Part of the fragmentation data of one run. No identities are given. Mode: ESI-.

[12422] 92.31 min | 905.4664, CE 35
(378.8171 18)
(380.2753 15)
(397.3401 55)
(415.3560 23)
(591.0748 36)
(592.1800 79)
(657.0657 16)
(658.2562 15)
(675.6627 27)
(676.4079 22)
(781.0114 19)
(844.4323 28)
(868.9051 29)
(870.0132 75)
(870.6144 100)
(885.9770 16)
(887.4136 18)
(889.0344 63)

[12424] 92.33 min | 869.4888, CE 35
(277.2904 33)
(287.1775 3)
(300.9459 4)
(305.3097 3)
(319.1064 3)
(379.2602 52)
(397.2104 78)
(415.2684 12)
(499.3571 3)
(565.4019 2)
(591.2266 100)
(609.2092 48)
(656.6221 4)
(657.2300 39)
(675.1959 35)
(801.7761 3)
(851.6728 3)

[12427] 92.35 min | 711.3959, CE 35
(279.2675 100)
(280.2451 86)
(281.2915 10)
(331.3502 3)
(415.0551 3)
(447.2985 9)
(448.3361 20)
(449.2656 3)
(649.8103 3)
(665.2206 68)
(667.0449 3)
(673.3251 2)
(674.6046 3)
(690.8481 3)
(693.1048 4)
(696.5791 2)

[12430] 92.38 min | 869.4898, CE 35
(277.3080 42)
(286.7779 3)
(305.2125 7)
(361.3471 4)
(379.2032 62)
(397.2328 80)
(415.2312 14)
(565.2447 4)
(591.2377 100)
(608.5738 3)
(609.2226 41)
(657.1387 46)
(675.2333 40)
(783.1401 3)
(825.2954 3)
(841.4740 3)
(851.3785 6)
(853.7457 3)

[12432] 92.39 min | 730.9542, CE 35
(218.9876 52)
(269.1136 76)
(279.2358 64)
(280.9910 100)
(286.1980 58)
(319.0466 41)
(331.2885 56)
(381.1688 29)
(466.1225 30)
(480.9623 41)
(527.6782 27)
(531.0327 20)
(604.1535 23)
(671.8055 31)
(684.1214 54)
(712.2233 68)
(713.7114 44)
(715.1401 32)

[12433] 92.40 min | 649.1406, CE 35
(331.0288 2)
(371.3073 4)
(463.4738 6)
(491.4222 3)
(527.2059 3)
(539.3904 3)
(546.3619 3)
(549.8359 4)
(569.1738 4)
(587.6988 7)
(588.8591 5)
(589.7890 4)
(605.2556 100)
(607.5021 3)
(613.3237 3)
(616.0606 4)
(630.8113 8)
(631.7340 7)

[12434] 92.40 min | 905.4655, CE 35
(357.2497 3)
(379.0615 6)
(397.2241 26)
(415.0470 4)
(495.1276 3)
(539.7544 4)
(591.1168 47)
(609.5600 8)
(657.2503 25)
(675.1095 13)
(791.6828 12)
(847.4209 4)
(859.4453 4)
(860.4805 6)
(863.6526 3)
(869.1815 100)
(870.0720 3)
(886.0269 7)

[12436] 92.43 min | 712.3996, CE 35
(249.1745 4)
(250.2159 3)
(280.2982 29)
(281.2247 14)
(282.2817 3)
(343.0489 4)
(415.1428 6)
(432.4288 4)
(434.2014 5)
(448.2368 3)
(459.2614 7)
(639.3818 3)
(652.4995 4)
(665.1680 15)
(666.1517 100)
(692.1008 4)
(693.1465 10)
(693.9925 3)

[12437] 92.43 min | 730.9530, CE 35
(219.1145 82)
(279.3380 27)
(281.0739 59)
(330.9009 45)
(381.0858 77)
(418.9999 24)
(457.3979 33)
(469.0035 26)
(531.0504 49)
(580.8793 54)
(662.1263 27)
(671.3480 30)
(684.4328 58)
(686.7893 44)
(687.5478 46)
(710.8735 88)
(712.3417 100)
(713.6445 38)

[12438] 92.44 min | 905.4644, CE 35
(277.0641 9)
(379.3505 19)
(397.2787 12)
(591.2084 44)
(609.4150 18)
(657.2943 12)
(675.3036 11)
(775.2158 4)
(799.1089 4)
(804.5868 10)
(819.0506 5)
(827.1074 4)
(861.0302 8)
(864.9771 5)
(869.1800 100)
(884.7962 11)
(885.9380 11)
(887.3418 4)

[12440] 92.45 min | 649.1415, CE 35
(407.3978 3)
(441.1062 3)
(489.3148 5)
(517.5734 3)
(550.8106 3)
(558.5828 3)
(561.3101 2)
(587.0093 3)
(587.8173 7)
(591.4378 2)
(593.6025 3)
(594.4185 7)
(605.1887 100)
(609.2771 3)
(613.2161 6)
(630.7894 10)
(631.4448 23)
(639.9911 4)

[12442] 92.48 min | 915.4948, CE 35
(379.3661 18)
(471.1115 28)
(505.1110 27)
(630.5540 9)
(665.6196 44)
(790.0121 15)
(823.8159 19)
(839.6196 31)
(853.7734 24)
(859.0753 10)
(869.4084 100)
(871.6274 87)
(895.0261 22)
(897.8239 22)

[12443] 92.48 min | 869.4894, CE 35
(277.1619 24)
(278.3219 25)
(287.0440 10)
(379.1292 80)
(380.2075 43)
(397.2125 74)
(398.1843 52)
(415.0571 8)
(416.0790 19)
(591.1547 52)
(592.2495 100)
(609.3571 35)
(610.2603 45)
(657.0668 43)
(658.2056 57)
(675.2121 14)
(676.2457 44)
(824.6367 22)

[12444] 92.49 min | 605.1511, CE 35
(269.1366 100)
(311.1473 4)
(443.2073 2)
(455.2914 4)
(473.1697 35)
(545.1603 35)
(563.2469 68)
(586.6737 3)
(587.5237 3)

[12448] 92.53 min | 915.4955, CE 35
(280.0287 12)
(356.1411 5)
(477.3885 14)
(487.0761 7)
(540.0569 6)
(543.3166 13)
(568.4289 6)
(600.6180 9)
(709.1885 12)
(755.1557 20)
(797.2138 5)
(825.0105 13)
(828.4177 20)
(869.3307 100)
(898.1772 28)

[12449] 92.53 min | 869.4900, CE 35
(277.1900 28)
(287.1907 15)
(379.1625 59)
(380.2038 19)
(397.1140 100)
(398.1680 48)
(415.3037 26)
(564.8962 11)
(591.1776 35)
(592.1239 72)
(608.8792 21)
(609.8936 22)
(610.4954 34)
(657.0253 32)
(658.0751 72)
(676.1502 40)
(824.3279 29)
(828.4429 10)

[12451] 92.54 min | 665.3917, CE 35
(197.2531 79)
(249.2458 100)
(413.4459 19)
(415.1548 49)
(433.0787 77)
(485.0806 37)
(585.5483 14)
(602.7413 24)
(603.6362 12)
(604.7126 17)
(606.8825 16)
(611.5895 11)
(619.4258 30)
(621.1863 49)
(647.1519 32)
(647.8430 32)
(649.0989 10)
(649.9884 14)

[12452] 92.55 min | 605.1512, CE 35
(269.1238 56)
(270.1435 66)
(311.1408 8)
(312.3647 3)
(341.0213 2)
(444.3453 4)
(456.2484 3)
(473.4728 8)
(474.1681 22)
(532.1075 2)
(545.6543 5)
(546.3094 42)
(562.0626 7)
(564.0881 100)
(587.8527 13)
(588.9199 2)

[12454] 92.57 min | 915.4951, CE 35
(380.4619 24)
(509.2352 28)
(517.1570 50)
(750.2155 45)
(763.6362 81)
(767.9970 23)
(802.1767 30)
(831.9770 21)
(840.3704 24)
(848.3502 47)
(859.3407 21)
(870.3124 100)
(872.2596 59)
(872.9092 24)
(876.9045 52)
(883.9356 28)
(897.8358 35)
(900.0058 47)

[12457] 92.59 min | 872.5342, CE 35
(399.3218 2)
(592.4155 2)
(594.4117 8)
(678.6746 3)
(762.8796 3)
(812.4059 100)
(814.5978 5)
(826.2751 77)
(826.9747 9)
(827.7839 3)
(836.0538 3)
(854.0063 2)
(854.8713 2)

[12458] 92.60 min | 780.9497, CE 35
(281.0454 29)
(312.2111 42)
(360.1543 24)
(368.9010 65)
(415.2222 24)
(430.9730 33)
(507.5727 25)
(538.4823 35)
(608.4708 24)
(706.9540 60)
(716.1563 28)
(718.8712 46)
(734.1253 19)
(737.2056 32)
(748.3487 76)
(761.0703 20)
(762.6165 100)
(763.4354 32)

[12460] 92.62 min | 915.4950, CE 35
(504.2111 19)
(536.5305 35)
(584.1539 32)
(607.9765 34)
(695.3399 78)
(702.5624 100)
(760.2493 37)
(782.1412 70)
(791.2822 11)
(853.9869 63)
(870.4642 67)
(871.8836 50)
(873.1437 34)
(880.6843 26)
(895.9715 35)
(898.4137 37)

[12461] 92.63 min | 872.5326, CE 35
(397.3378 2)
(591.6435 3)
(645.1498 4)
(676.7586 2)
(678.1487 6)
(744.2477 5)
(762.3663 5)
(766.9407 3)
(799.2562 2)
(810.3938 6)
(812.3787 100)
(826.4158 46)
(827.2059 2)
(828.8817 5)
(831.0546 4)
(854.1662 6)

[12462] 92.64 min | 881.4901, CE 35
(269.0553 9)
(277.0724 17)
(379.2001 40)
(397.1582 88)
(603.1358 100)
(621.1060 23)
(624.7521 11)
(733.9177 13)
(774.9881 8)
(781.3614 13)
(804.1208 11)
(813.3646 8)
(821.0404 14)
(837.0181 17)
(839.8617 13)
(843.6258 15)
(845.3221 11)
(863.5338 10)

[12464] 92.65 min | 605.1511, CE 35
(269.0497 95)
(270.0671 97)
(311.1198 4)
(335.1084 4)
(443.4707 8)
(444.2556 14)
(456.1894 6)
(474.0709 64)
(474.6886 4)
(537.2387 6)
(546.3069 71)
(561.7586 14)
(563.0071 16)
(564.3234 100)
(575.6537 4)
(577.5798 5)
(587.2213 13)
(588.3069 18)

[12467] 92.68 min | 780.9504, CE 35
(218.9736 18)
(281.0095 86)
(319.1424 40)
(330.9951 22)
(490.3065 35)
(580.9560 79)
(612.4958 16)
(630.6276 22)
(676.9276 20)
(697.3275 25)
(711.3381 19)
(726.6730 26)
(734.2451 58)
(736.5223 44)
(740.8869 23)
(748.4532 39)
(762.5029 100)
(763.4252 37)

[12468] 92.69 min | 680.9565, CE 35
(212.1650 18)
(249.0800 23)
(250.1678 30)
(275.2383 22)
(281.0853 31)
(448.3608 21)
(521.6736 17)
(541.6237 25)
(608.6363 24)
(612.5902 24)
(621.3522 35)
(634.4389 17)
(635.0666 22)
(636.1430 86)
(642.1208 20)
(644.3793 34)
(662.6742 100)
(663.4751 76)

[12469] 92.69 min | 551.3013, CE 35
(162.9315 5)
(285.1613 12)
(329.3950 3)
(413.3512 11)
(431.4085 100)
(467.4529 12)
(483.4547 30)
(489.5624 18)
(491.3552 10)
(505.2723 9)
(506.3425 4)
(507.3795 20)
(509.5376 4)
(515.4301 3)
(523.5594 4)
(532.6170 16)
(533.5239 48)
(535.1167 8)

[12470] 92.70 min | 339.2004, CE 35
(170.1109 7)
(183.0514 100)
(184.1011 13)
(197.0993 5)
(198.0614 13)
(225.2675 2)
(251.3136 3)
(252.9855 3)
(255.1029 3)
(271.3087 4)
(275.2422 11)
(279.1205 7)
(281.2238 2)
(295.1994 20)
(297.1051 2)
(321.2831 40)
(323.1921 4)

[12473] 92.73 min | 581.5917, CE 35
(281.0604 41)
(331.1671 26)
(381.1643 34)
(387.4384 21)
(465.6590 15)
(469.1553 17)
(483.5003 26)
(493.2377 30)
(507.5663 15)
(513.7951 14)
(518.0744 19)
(519.4434 13)
(523.4460 17)
(535.4279 31)
(537.4684 52)
(561.1038 39)
(563.4693 100)
(564.3430 20)

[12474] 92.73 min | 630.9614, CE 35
(199.1574 32)
(219.0904 19)
(269.1461 29)
(279.2460 46)
(281.1156 51)
(330.8226 36)
(381.1243 40)
(431.0163 38)
(550.9167 19)
(551.6242 19)
(559.7444 23)
(563.1891 100)
(570.6898 18)
(571.5464 17)
(584.7029 63)
(587.5756 21)
(612.4418 30)
(613.6931 21)

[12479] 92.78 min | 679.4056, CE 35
(211.1453 50)
(249.1476 43)
(253.1929 6)
(429.4015 33)
(447.3740 39)
(484.7173 7)
(485.4061 10)
(563.2931 6)
(592.9614 14)
(601.7346 7)
(605.5697 6)
(614.3876 6)
(616.7562 13)
(617.7698 6)
(619.3932 6)
(635.0436 100)
(642.9698 7)
(661.4891 57)

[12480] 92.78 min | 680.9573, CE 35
(211.2255 100)
(219.0201 16)
(249.2150 24)
(250.2014 22)
(275.1240 34)
(331.0379 22)
(430.2101 32)
(447.2706 25)
(448.2491 43)
(481.1607 35)
(590.7812 20)
(605.2540 24)
(621.8201 22)
(636.2828 73)
(637.4229 45)
(640.9053 19)
(662.5797 26)
(663.4235 39)

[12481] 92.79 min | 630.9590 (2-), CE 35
(200.0237 16)
(279.3720 20)
(280.3397 23)
(281.1414 62)
(309.1883 21)
(331.0793 17)
(369.0693 20)
(376.3140 18)
(387.2143 21)
(430.9580 60)
(444.6819 15)
(497.4758 16)
(505.3087 21)
(563.2444 100)
(570.6425 49)
(584.5313 39)
(585.4368 27)
(613.4138 44)

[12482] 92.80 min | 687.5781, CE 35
(206.7620 4)
(281.2815 4)
(433.1641 2)
(438.1229 3)
(453.4514 4)
(495.1651 3)
(534.8074 3)
(571.1984 2)
(587.0901 3)
(625.6931 4)
(627.7032 2)
(641.6146 100)
(642.9415 8)
(647.0018 3)
(660.1646 3)
(667.1140 15)
(669.5544 2)
(670.3699 3)

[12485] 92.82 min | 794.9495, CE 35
(710.4821 5)
(730.9955 100)
(734.6141 3)
(748.4457 20)
(750.4905 3)
(751.1880 3)
(774.9597 3)
(776.7819 3)

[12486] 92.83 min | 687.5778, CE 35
(323.1606 3)
(347.3105 3)
(399.3364 2)
(453.4235 3)
(493.4633 2)
(505.6526 2)
(607.7786 4)
(627.3968 4)
(641.0621 10)
(641.6747 100)
(642.9503 7)
(651.6537 4)
(662.5837 2)
(669.2661 8)

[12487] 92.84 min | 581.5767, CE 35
(168.8636 9)
(218.9761 11)
(269.2270 11)
(281.0850 9)
(318.9308 15)
(331.1158 14)
(358.8232 12)
(381.0100 26)
(465.8820 9)
(497.3647 15)
(521.2137 28)
(523.4656 15)
(537.4720 43)
(538.2693 14)
(545.1962 20)
(562.2804 8)
(563.5054 100)
(564.4816 20)

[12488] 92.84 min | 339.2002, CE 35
(169.9994 5)
(182.9748 100)
(184.0612 16)
(197.1682 4)
(198.0552 10)
(199.0383 4)
(225.1936 4)
(239.2265 6)
(255.0427 3)
(268.2501 3)
(275.3016 11)
(277.2240 7)
(279.2168 7)
(295.2690 21)
(297.1422 6)
(321.3080 36)

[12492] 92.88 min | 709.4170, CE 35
(277.1750 4)
(279.2265 100)
(431.3048 3)
(447.2377 10)
(449.3958 8)
(691.4308 2)

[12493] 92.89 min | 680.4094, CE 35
(211.1945 83)
(249.2337 100)
(250.1292 19)
(252.9867 21)
(281.1225 21)
(415.3411 34)
(429.3646 51)
(430.3600 27)
(447.2540 30)
(448.3210 47)
(481.0381 25)
(596.9433 22)
(615.0197 58)
(633.9322 20)
(635.3933 45)
(636.3095 64)
(645.8242 21)
(661.5347 76)

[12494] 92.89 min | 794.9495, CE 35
(558.3821 2)
(710.4395 4)
(731.0289 100)
(748.4926 25)
(751.0167 3)
(775.0390 2)
(776.7709 4)

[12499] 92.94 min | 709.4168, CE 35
(277.1796 8)
(279.2765 100)
(431.2856 3)
(447.3646 12)
(449.3129 14)

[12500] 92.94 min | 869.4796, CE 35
(277.3056 52)
(319.2397 19)
(379.0800 62)
(397.2124 100)
(427.2797 19)
(443.4802 17)
(489.4946 20)
(591.2772 95)
(609.1078 66)
(656.9537 92)
(674.7910 21)
(795.2946 19)
(804.9949 20)
(811.5936 26)
(825.0230 20)
(833.5023 26)
(849.0768 20)
(851.6614 65)

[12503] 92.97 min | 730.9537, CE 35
(269.0287 17)
(281.0318 58)
(297.3665 19)
(331.0952 65)
(381.0254 18)
(403.2945 21)
(431.0491 29)
(469.3060 17)
(480.8975 24)
(494.7645 16)
(530.9902 33)
(662.8384 30)
(666.0442 19)
(686.4913 39)
(687.6593 29)
(711.0284 20)
(712.3522 15)
(713.4802 100)

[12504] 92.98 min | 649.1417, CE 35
(297.2508 3)
(459.3862 3)
(464.4220 4)
(488.5464 3)
(510.2401 5)
(545.6658 3)
(547.2375 6)
(564.2665 2)
(568.5419 3)
(579.7943 3)
(594.5445 3)
(595.7270 3)
(603.1005 5)
(605.2675 100)
(613.4794 2)
(619.5070 4)
(630.3714 14)
(631.5473 12)

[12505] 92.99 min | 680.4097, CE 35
(211.1892 100)
(212.2101 27)
(249.1972 33)
(253.2786 20)
(281.1193 17)
(331.2761 15)
(416.3333 16)
(429.2911 40)
(430.2480 18)
(447.4040 39)
(448.4296 15)
(480.9748 18)
(592.7613 18)
(605.8892 25)
(617.6736 28)
(636.3081 31)
(661.6459 30)
(662.6893 19)

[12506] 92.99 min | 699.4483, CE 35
(535.5322 8)
(553.4548 100)
(680.7684 3)
(681.5405 3)
(683.5959 4)

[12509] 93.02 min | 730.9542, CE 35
(269.0879 68)
(281.1113 39)
(331.0777 70)
(369.0173 30)
(381.1068 44)
(412.3065 14)
(431.0482 24)
(466.5313 21)
(530.9566 35)
(563.1304 48)
(587.1555 29)
(605.4622 20)
(646.4742 16)
(669.7692 18)
(684.2584 17)
(685.2391 21)
(686.4229 20)
(712.3976 100)

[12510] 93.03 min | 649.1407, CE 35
(439.2536 3)
(501.5139 3)
(551.2650 4)
(551.9014 4)
(566.3683 5)
(573.4777 5)
(587.4032 7)
(588.4948 4)
(589.2908 6)
(594.3285 4)
(603.6996 5)
(605.1677 100)
(605.8448 6)
(606.5401 5)
(610.3399 3)
(612.8289 3)
(613.5226 3)
(631.5021 27)

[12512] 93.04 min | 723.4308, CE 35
(277.3132 31)
(279.2353 18)
(442.7698 14)
(459.4093 18)
(463.3074 17)
(486.8971 12)
(578.6899 14)
(618.7454 11)
(637.2538 14)
(648.9120 14)
(661.8227 12)
(665.9602 13)
(677.2961 19)
(678.8922 73)
(679.7396 15)
(687.0043 21)
(704.0923 19)
(705.3861 100)

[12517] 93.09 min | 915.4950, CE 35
(351.2783 43)
(521.0570 51)
(531.3094 25)
(557.0107 45)
(575.1676 25)
(607.3714 51)
(615.2886 100)
(731.1805 27)
(761.9787 49)
(764.9659 31)
(814.8541 49)
(827.6129 79)
(841.9365 53)
(845.5948 81)
(871.0147 67)
(894.9562 17)
(897.8785 25)

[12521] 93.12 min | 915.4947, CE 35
(533.8842 12)
(550.9087 29)
(556.3705 22)
(575.1363 8)
(591.4607 27)
(679.2524 10)
(723.4649 19)
(727.9063 12)
(813.9960 15)
(835.8261 14)
(840.5303 8)
(847.0175 15)
(856.1749 16)
(871.3148 27)
(883.5737 10)
(887.6676 8)
(894.9429 8)
(897.2324 100)

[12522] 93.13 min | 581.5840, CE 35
(281.1440 26)
(331.2031 30)
(381.1150 33)
(412.3948 10)
(465.4567 17)
(493.6041 15)
(496.7886 13)
(507.5715 17)
(512.7186 11)
(517.1827 15)
(519.3909 26)
(521.3729 29)
(523.5483 10)
(535.3838 16)
(545.3321 14)
(553.2715 21)
(563.4909 100)
(564.5831 17)

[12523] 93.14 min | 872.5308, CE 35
(272.1598 4)
(625.1987 5)
(738.4230 5)
(744.0779 4)
(749.1051 5)
(768.5108 7)
(785.7448 5)
(787.3035 5)
(807.0782 5)
(807.7756 6)
(813.5566 100)
(819.1133 5)
(827.3430 46)
(828.0520 5)
(829.0949 17)
(837.4441 5)
(841.3253 7)
(852.8705 13)

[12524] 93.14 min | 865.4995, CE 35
(537.5861 73)
(543.5356 35)
(559.3070 100)
(605.6218 29)
(609.5270 55)
(621.4695 27)
(647.6838 32)
(666.6675 26)
(725.6407 49)
(757.2100 37)
(785.1047 27)
(795.3990 47)
(796.6667 32)
(804.6453 39)
(805.3415 49)
(819.2015 48)
(829.5907 37)
(847.5590 91)

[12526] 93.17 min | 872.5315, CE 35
(293.0854 2)
(563.3958 4)
(564.1766 6)
(656.5542 2)
(743.9279 2)
(776.5824 3)
(788.5413 3)
(804.3441 3)
(812.4575 100)
(826.4307 61)
(828.1562 6)
(840.0614 3)
(854.5873 3)

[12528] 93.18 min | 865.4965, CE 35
(281.3360 20)
(289.1102 19)
(383.2899 36)
(425.1010 28)
(455.4031 32)
(491.4274 29)
(537.3514 23)
(541.4736 27)
(609.4706 40)
(736.7695 25)
(780.9628 28)
(797.5684 25)
(801.0016 56)
(802.6335 34)
(821.4099 100)
(822.2712 20)
(836.0353 55)
(847.4527 63)

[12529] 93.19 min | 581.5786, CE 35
(269.1473 15)
(281.1058 34)
(331.0867 16)
(381.0621 14)
(395.0934 14)
(479.6671 15)
(495.2675 8)
(517.8954 10)
(521.5118 82)
(523.3535 19)
(537.4415 53)
(538.1810 11)
(545.6317 26)
(547.6597 9)
(551.5012 9)
(553.6362 9)
(563.3400 100)
(564.3836 15)

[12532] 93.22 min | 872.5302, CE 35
(380.1276 2)
(422.2167 3)
(457.2712 2)
(516.3806 4)
(549.7196 3)
(603.4656 3)
(758.5152 3)
(786.6566 5)
(811.9024 12)
(812.5507 100)
(818.3459 3)
(826.5188 60)
(828.2665 7)
(832.4320 2)
(844.0788 3)
(854.5482 6)

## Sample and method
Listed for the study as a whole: Petroselinum crispum, blank sample
Mass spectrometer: LTQ-FT (Thermo Fisher Scientific)
Run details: cultivar: Paramount; organism: Petroselinum crispum; treatment: greenhouse grown; tissue: shoot
Data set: LC-MS analysis of parsley
Repository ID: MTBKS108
